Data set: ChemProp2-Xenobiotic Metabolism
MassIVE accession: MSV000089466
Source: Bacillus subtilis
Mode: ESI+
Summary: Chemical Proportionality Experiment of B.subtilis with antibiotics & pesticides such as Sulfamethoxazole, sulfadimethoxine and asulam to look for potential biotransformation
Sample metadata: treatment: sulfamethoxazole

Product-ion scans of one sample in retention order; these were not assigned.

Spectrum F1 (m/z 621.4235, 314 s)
> 74.0970 = 999
> 183.1623 = 541
> 621.4212 = 187
> 185.1596 = 175
> 147.1861 = 99
> 59.0498 = 39

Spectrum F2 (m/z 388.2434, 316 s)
> 62.9824 = 999
> 388.2432 = 892
> 358.2327 = 840
> 340.2222 = 126
> 370.2326 = 70

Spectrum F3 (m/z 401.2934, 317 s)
> 74.0970 = 999
> 183.1626 = 102
> 343.2210 = 87
> 147.1854 = 35

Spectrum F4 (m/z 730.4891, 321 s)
> 74.0971 = 999
> 183.1624 = 898
> 185.1595 = 206
> 147.1856 = 146
> 292.2268 = 51

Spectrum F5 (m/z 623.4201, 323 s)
> 74.0970 = 999
> 183.1623 = 345
> 185.1592 = 199
> 507.2713 = 95
> 147.1855 = 89
> 59.0499 = 79
> 133.1008 = 42

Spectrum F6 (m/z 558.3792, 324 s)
> 74.0971 = 999
> 133.1014 = 206
> 57.0706 = 126
> 149.0963 = 47

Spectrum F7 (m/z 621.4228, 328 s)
> 74.0971 = 999
> 183.1623 = 499
> 185.1593 = 121
> 147.1857 = 108

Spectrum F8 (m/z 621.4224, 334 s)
> 74.0970 = 999
> 183.1623 = 548
> 185.1592 = 133
> 147.1856 = 105

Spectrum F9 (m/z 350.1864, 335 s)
> 74.0971 = 999
> 132.0551 = 741
> 96.0789 = 158

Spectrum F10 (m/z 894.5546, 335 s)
> 183.1625 = 999
> 74.0971 = 846
> 185.1595 = 341
> 403.2914 = 224
> 147.1857 = 199
> 401.2948 = 128
> 292.2280 = 56
> 294.2253 = 56
> 405.2876 = 36
> 184.1651 = 31

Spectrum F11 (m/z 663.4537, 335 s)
> 495.2663 = 999
> 439.2035 = 621
> 383.1407 = 500
> 327.0787 = 420
> 551.3290 = 378
> 57.0706 = 268
> 74.0970 = 238
> 607.3914 = 93
> 59.0498 = 78
> 55.0283 = 42
> 663.4574 = 42

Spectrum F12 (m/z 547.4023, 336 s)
> 74.0971 = 999
> 362.1882 = 172
> 57.0706 = 108
> 306.1254 = 92
> 418.2486 = 81
> 303.3136 = 56
> 303.3485 = 46
> 250.0629 = 32
> 474.3085 = 32
> 174.8639 = 32

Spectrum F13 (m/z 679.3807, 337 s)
> 132.0552 = 999
> 74.0971 = 598
> 183.1624 = 254
> 134.0522 = 207
> 241.1211 = 183
> 205.1444 = 173
> 350.1867 = 90
> 96.0787 = 87
> 352.1835 = 87
> 243.1173 = 72
> 147.1857 = 53
> 185.1596 = 47

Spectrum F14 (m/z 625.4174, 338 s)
> 74.0971 = 999
> 185.1593 = 398
> 183.1625 = 311
> 147.1859 = 85
> 75.1003 = 32

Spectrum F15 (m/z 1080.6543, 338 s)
> 1080.6547 = 999
> 1062.6406 = 256
> 738.4741 = 234
> 365.2533 = 163
> 286.1135 = 112
> 369.1396 = 108
> 698.4774 = 106
> 289.1492 = 74
> 498.2687 = 71
> 453.2462 = 68
> 476.2800 = 60
> 729.4114 = 60
> 711.3947 = 56
> 224.7473 = 55
> 716.4829 = 54
> 1044.6212 = 47
> 395.2188 = 43
> 176.0661 = 42
> 375.2341 = 42
> 764.4844 = 40
> 1066.7990 = 37
> 192.1190 = 37

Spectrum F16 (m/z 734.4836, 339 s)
> 74.0971 = 999
> 185.1593 = 492
> 183.1624 = 489
> 147.1856 = 135
> 59.0498 = 49
> 294.2252 = 38

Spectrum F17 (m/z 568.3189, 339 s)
> 132.0552 = 999
> 74.0971 = 673
> 183.1624 = 114
> 205.1441 = 106
> 96.0788 = 104
> 73.0291 = 80
> 241.1203 = 79
> 89.0602 = 68
> 57.0707 = 56
> 71.0862 = 37

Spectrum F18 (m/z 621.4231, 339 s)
> 74.0970 = 999
> 183.1623 = 473
> 185.1594 = 122
> 147.1856 = 94

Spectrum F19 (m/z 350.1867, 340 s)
> 74.0970 = 999
> 132.0553 = 765
> 96.0788 = 204
> 96.0853 = 34

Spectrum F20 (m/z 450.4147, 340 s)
> 74.0971 = 999
> 303.3365 = 139
> 57.0706 = 126
> 181.0268 = 39
> 326.7125 = 37
> 286.0462 = 35

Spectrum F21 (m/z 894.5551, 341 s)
> 183.1624 = 999
> 74.0970 = 734
> 185.1591 = 291
> 403.2908 = 266
> 401.2936 = 173
> 147.1855 = 160
> 217.7954 = 108
> 292.2266 = 66
> 405.2855 = 51
> 294.2242 = 45

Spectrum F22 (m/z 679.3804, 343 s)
> 132.0552 = 999
> 74.0971 = 580
> 59.0499 = 317
> 134.0523 = 185
> 183.1626 = 177
> 205.1444 = 135
> 241.1208 = 129
> 352.1827 = 72
> 96.0784 = 71
> 350.1853 = 67
> 185.1590 = 67
> 57.0341 = 58
> 243.1184 = 54
> 117.0909 = 39
> 303.3154 = 36

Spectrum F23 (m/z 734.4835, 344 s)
> 74.0971 = 999
> 183.1622 = 549
> 185.1593 = 530
> 147.1854 = 144
> 294.2254 = 49
> 184.1653 = 39
> 75.1004 = 34

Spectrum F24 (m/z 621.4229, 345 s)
> 74.0971 = 999
> 183.1623 = 490
> 185.1594 = 115
> 147.1857 = 87

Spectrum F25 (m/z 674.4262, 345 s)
> 74.0971 = 999
> 183.1626 = 831
> 59.0498 = 333
> 185.1594 = 217
> 220.1643 = 215
> 147.1853 = 112
> 531.4320 = 64
> 375.7826 = 64
> 89.0599 = 62
> 99.8571 = 55

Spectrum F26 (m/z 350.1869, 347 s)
> 74.0970 = 999
> 132.0552 = 640
> 96.0787 = 135
> 303.3149 = 49
> 303.3494 = 31

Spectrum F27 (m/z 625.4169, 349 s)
> 74.0971 = 999
> 185.1593 = 366
> 183.1621 = 261
> 147.1854 = 104
> 75.1000 = 45

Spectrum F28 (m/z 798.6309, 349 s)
> 74.0970 = 999
> 218.2537 = 308
> 59.0498 = 295
> 57.0706 = 111
> 311.2957 = 65
> 498.7915 = 60
> 116.1329 = 56
> 101.0599 = 50
> 95.0274 = 46
> 238.8406 = 44

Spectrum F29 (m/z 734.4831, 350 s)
> 74.0971 = 999
> 183.1623 = 430
> 185.1592 = 421
> 147.1855 = 128
> 184.1655 = 35
> 75.1001 = 34

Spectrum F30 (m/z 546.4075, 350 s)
> 74.0971 = 999
> 361.1925 = 191
> 57.0706 = 134
> 417.2570 = 103
> 305.1288 = 81
> 546.4026 = 74
> 80.9486 = 51
> 249.0668 = 45
> 187.9336 = 43

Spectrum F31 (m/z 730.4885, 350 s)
> 74.0971 = 999
> 183.1623 = 817
> 185.1592 = 158
> 147.1856 = 129
> 292.2284 = 38

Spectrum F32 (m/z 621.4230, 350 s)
> 74.0971 = 999
> 183.1623 = 528
> 185.1593 = 136
> 147.1857 = 104

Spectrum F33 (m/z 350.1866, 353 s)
> 74.0971 = 999
> 132.0552 = 762
> 96.0789 = 156
> 303.3145 = 45
> 303.3489 = 39

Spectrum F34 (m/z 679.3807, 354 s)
> 132.0552 = 999
> 74.0970 = 630
> 134.0521 = 170
> 183.1620 = 168
> 241.1204 = 137
> 205.1436 = 103
> 303.3172 = 74
> 96.0786 = 62
> 243.1170 = 60
> 352.1837 = 54
> 350.1855 = 49
> 303.3508 = 44
> 152.0716 = 41
> 71.8986 = 36
> 59.0498 = 34

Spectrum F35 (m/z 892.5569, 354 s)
> 183.1624 = 999
> 74.0971 = 719
> 401.2937 = 264
> 403.2897 = 158
> 185.1593 = 139
> 147.1858 = 100
> 292.2277 = 82
> 303.3377 = 81
> 581.6283 = 42
> 101.0601 = 40
> 155.8338 = 35

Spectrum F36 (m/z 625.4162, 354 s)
> 74.0971 = 999
> 185.1593 = 398
> 59.0499 = 268
> 183.1622 = 231
> 147.1855 = 88
> 217.8893 = 77
> 217.9161 = 74
> 117.0910 = 37
> 303.3377 = 32

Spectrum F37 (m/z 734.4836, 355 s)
> 74.0970 = 999
> 183.1623 = 503
> 185.1593 = 491
> 147.1858 = 137
> 219.1849 = 102
> 294.2239 = 35
> 59.0497 = 32

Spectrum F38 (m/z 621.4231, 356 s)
> 74.0970 = 999
> 183.1623 = 496
> 185.1595 = 128
> 147.1856 = 95

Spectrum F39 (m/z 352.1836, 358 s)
> 74.0971 = 999
> 132.0551 = 409
> 90.9773 = 228
> 80.9484 = 223
> 134.0523 = 213
> 96.0787 = 126
> 158.9634 = 46
> 305.1763 = 44
> 137.1629 = 40
> 131.0819 = 36

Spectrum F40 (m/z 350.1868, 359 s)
> 74.0970 = 999
> 132.0551 = 605
> 96.0785 = 173
> 98.9257 = 46
> 247.1219 = 44

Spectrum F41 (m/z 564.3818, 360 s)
> 74.0971 = 999
> 57.0707 = 114
> 303.3226 = 32

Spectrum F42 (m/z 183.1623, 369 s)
> 74.0971 = 999
> 113.9638 = 114
> 57.0706 = 88
> 131.9743 = 49

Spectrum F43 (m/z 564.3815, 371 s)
> 74.0970 = 999
> 218.1510 = 186
> 57.0706 = 121
> 139.1210 = 33

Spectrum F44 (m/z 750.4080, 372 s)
> 709.3807 = 999
> 693.3505 = 228
> 216.9230 = 92
> 487.1811 = 68
> 219.8346 = 61
> 80.9485 = 61
> 90.9771 = 57
> 226.9513 = 56
> 59.0499 = 48
> 471.1475 = 46
> 331.1450 = 42
> 158.9636 = 40
> 709.5234 = 39
> 653.3173 = 36

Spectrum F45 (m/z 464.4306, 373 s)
> 74.0971 = 999
> 303.3410 = 226
> 57.0706 = 123
> 298.9701 = 52
> 145.9274 = 49
> 149.1656 = 48

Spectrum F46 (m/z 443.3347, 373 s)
> 443.3349 = 999
> 128.9644 = 61
> 303.3446 = 56
> 158.0416 = 45
> 219.9604 = 44

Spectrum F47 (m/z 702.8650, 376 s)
> 226.9516 = 999
> 90.9772 = 759
> 158.9641 = 589
> 129.9877 = 100
> 362.9253 = 62
> 89.0600 = 54
> 133.0862 = 49
> 59.0500 = 46
> 80.9480 = 43
> 303.3142 = 40
> 606.9326 = 33

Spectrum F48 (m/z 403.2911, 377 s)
> 74.0971 = 999
> 80.9482 = 193
> 82.9453 = 155
> 90.9770 = 119
> 183.1628 = 79
> 303.3470 = 72
> 147.1864 = 63
> 303.3134 = 52
> 216.9230 = 47
> 50.0312 = 39
> 113.0037 = 38

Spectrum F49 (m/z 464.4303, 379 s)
> 74.0971 = 999
> 57.0706 = 110
> 303.3230 = 106
> 425.0254 = 58
> 90.9784 = 55
> 344.7178 = 47
> 97.0282 = 40

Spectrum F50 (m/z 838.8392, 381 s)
> 226.9515 = 999
> 158.9642 = 582
> 90.9772 = 556
> 362.9251 = 180
> 74.0971 = 98
> 129.9875 = 87
> 59.0497 = 63
> 430.9154 = 58
> 265.9623 = 52
> 80.9487 = 50
> 155.9908 = 49
> 270.0576 = 44
> 508.9348 = 43
> 139.1107 = 43
> 169.0139 = 41
> 335.7200 = 40
> 119.9220 = 38
> 61.9222 = 37

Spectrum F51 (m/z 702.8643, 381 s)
> 226.9515 = 999
> 90.9772 = 806
> 158.9642 = 684
> 129.9878 = 74
> 303.3421 = 71
> 362.9259 = 61
> 89.0601 = 46
> 265.9634 = 32

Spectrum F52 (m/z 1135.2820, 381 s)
> 1135.2747 = 999
> 91.0576 = 201
> 167.0547 = 181
> 239.0954 = 130
> 240.0960 = 96
> 301.0586 = 90
> 241.0917 = 85
> 299.0597 = 77
> 227.0414 = 67
> 357.0670 = 62
> 226.0437 = 61
> 401.7590 = 60
> 169.0529 = 58
> 226.9510 = 56
> 90.9765 = 56
> 93.0547 = 52
> 179.1651 = 51
> 127.0499 = 45

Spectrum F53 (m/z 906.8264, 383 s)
> 226.9517 = 999
> 158.9642 = 495
> 90.9772 = 426
> 362.9247 = 225
> 430.9117 = 100
> 129.9870 = 76
> 74.0970 = 75
> 385.2058 = 68
> 265.9634 = 67
> 178.9513 = 60
> 405.9341 = 53
> 309.2718 = 51

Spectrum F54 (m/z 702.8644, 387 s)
> 226.9515 = 999
> 90.9771 = 645
> 158.9642 = 601
> 303.3389 = 70
> 362.9291 = 43
> 129.9876 = 42
> 265.9621 = 30

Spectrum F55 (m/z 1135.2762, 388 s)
> 1135.2749 = 999
> 91.0581 = 191
> 167.0557 = 113
> 301.0599 = 101
> 219.8149 = 96
> 239.0945 = 89
> 225.0427 = 85
> 219.8404 = 78
> 299.0640 = 74
> 241.0929 = 74
> 287.0063 = 55
> 226.0440 = 55
> 169.0519 = 53
> 226.9520 = 53
> 303.3130 = 52
> 240.0947 = 48
> 358.0735 = 45
> 168.0553 = 44
> 93.0545 = 44
> 363.0203 = 43
> 533.5209 = 43
> 300.0620 = 43

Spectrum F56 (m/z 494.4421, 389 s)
> 74.0971 = 999
> 57.0705 = 107
> 303.3406 = 56
> 247.8617 = 46

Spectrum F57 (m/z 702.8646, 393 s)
> 226.9517 = 999
> 90.9772 = 726
> 158.9642 = 608
> 303.3279 = 61
> 129.9877 = 53
> 59.0499 = 48
> 362.9252 = 47

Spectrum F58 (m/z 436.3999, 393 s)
> 74.0971 = 999
> 219.8388 = 225
> 57.0707 = 101
> 77.0845 = 65
> 268.9165 = 61

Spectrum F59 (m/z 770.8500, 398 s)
> 226.9514 = 999
> 90.9771 = 577
> 158.9641 = 536
> 362.9272 = 90
> 303.3300 = 67
> 294.9387 = 53
> 59.0498 = 53
> 129.9876 = 46
> 265.9617 = 33

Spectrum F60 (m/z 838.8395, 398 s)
> 226.9516 = 999
> 158.9642 = 449
> 90.9771 = 441
> 362.9267 = 170
> 294.9389 = 66
> 59.0498 = 60
> 430.9111 = 59
> 129.9875 = 45
> 74.0972 = 32

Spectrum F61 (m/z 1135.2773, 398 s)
> 1135.2661 = 999
> 91.0579 = 212
> 301.0595 = 132
> 167.0552 = 117
> 303.3139 = 117
> 241.0911 = 94
> 226.9500 = 90
> 239.0946 = 89
> 225.0416 = 84
> 226.0424 = 80
> 299.0609 = 77
> 300.0617 = 77
> 90.9766 = 75
> 227.0413 = 72
> 169.0514 = 67
> 361.0273 = 63
> 240.0943 = 62
> 357.0668 = 55
> 358.0652 = 53
> 271.1545 = 50
> 596.2175 = 49
> 213.1151 = 49

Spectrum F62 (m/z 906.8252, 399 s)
> 226.9516 = 999
> 158.9642 = 522
> 90.9772 = 464
> 362.9264 = 203
> 430.9157 = 80
> 129.9877 = 77
> 294.9411 = 71
> 226.9769 = 52
> 265.9634 = 40
> 173.1867 = 32
> 85.0111 = 31

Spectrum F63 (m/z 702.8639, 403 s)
> 226.9515 = 999
> 90.9772 = 741
> 158.9642 = 618
> 217.2683 = 61
> 217.2408 = 54
> 59.0498 = 51
> 362.9258 = 42
> 129.9878 = 35
